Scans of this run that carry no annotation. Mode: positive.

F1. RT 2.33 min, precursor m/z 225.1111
mz = [91.9118, 125.0711, 161.0962, 164.0717, 165.0547, 165.0908, 189.0907, 225.1099]
relInt = [8, 6, 8, 19, 6, 6, 7, 100]

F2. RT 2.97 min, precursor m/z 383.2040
mz = [57.9041, 86.0966, 107.9618, 132.8542, 310.2480, 316.0040, 383.2034]
relInt = [6, 27, 7, 6, 7, 6, 100]

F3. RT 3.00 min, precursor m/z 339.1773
mz = [76.9800, 88.9542, 89.1094, 126.0916, 194.1171, 196.0966, 196.1336, 212.1275, 214.1075, 339.1780]
relInt = [6, 5, 5, 11, 6, 12, 9, 9, 12, 100]

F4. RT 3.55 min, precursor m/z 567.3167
mz = [77.9405, 98.0603, 126.8641, 135.0664, 166.0860, 345.1802, 403.7000, 442.2339, 470.2635, 567.3173]
relInt = [6, 9, 6, 7, 14, 100, 7, 59, 14, 64]

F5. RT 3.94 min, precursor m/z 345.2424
mz = [107.0856, 121.1014, 147.1170, 159.1170, 161.1332, 253.1950, 271.2062, 299.2372, 327.2321, 345.2399]
relInt = [35, 31, 46, 51, 30, 80, 37, 41, 100, 54]

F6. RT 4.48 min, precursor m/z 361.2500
mz = [107.0858, 119.0855, 121.1014, 133.1021, 147.1172, 171.1172, 175.1128, 249.1857, 345.2097, 361.2448]
relInt = [13, 8, 10, 10, 10, 8, 11, 14, 13, 100]

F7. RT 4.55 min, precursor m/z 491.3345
mz = [67.8833, 82.9453, 84.0811, 91.9117, 107.0858, 128.0704, 130.0872, 133.1011, 275.9114, 491.3347]
relInt = [5, 11, 9, 7, 7, 7, 8, 7, 6, 100]

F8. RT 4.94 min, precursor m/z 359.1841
mz = [52.9567, 62.0000, 81.0699, 91.0328, 91.9110, 95.0863, 106.9837, 309.7577, 341.1720, 359.1832]
relInt = [4, 5, 9, 5, 7, 6, 6, 6, 9, 100]

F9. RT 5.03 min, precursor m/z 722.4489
mz = [156.9485, 168.1022, 175.0882, 180.1020, 268.8182, 287.1767, 305.1870, 313.3629, 430.2704, 521.6075]
relInt = [4, 7, 4, 100, 4, 4, 16, 4, 31, 4]

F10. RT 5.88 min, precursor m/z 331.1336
mz = [50.9131, 54.0354, 65.9671, 203.1061, 331.1336]
relInt = [5, 5, 6, 15, 100]

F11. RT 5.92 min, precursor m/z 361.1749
mz = [64.9221, 137.0599, 321.1817, 343.1653, 361.1755]
relInt = [2, 6, 33, 16, 100]

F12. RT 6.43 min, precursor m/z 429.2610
mz = [64.9661, 123.1391, 135.1169, 148.0757, 149.0961, 165.1019, 181.8828, 189.1278, 244.7749, 429.2567]
relInt = [7, 8, 8, 11, 15, 8, 7, 8, 7, 100]

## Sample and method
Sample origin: Rattus norvegicus
Acquired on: Q Exactive
Preparation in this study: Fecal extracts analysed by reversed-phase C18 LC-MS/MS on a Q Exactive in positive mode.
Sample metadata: material: feces; setting: chronic disruption of rhythms; treatment: control diet
Project: ONR Primary - Rat - fecal
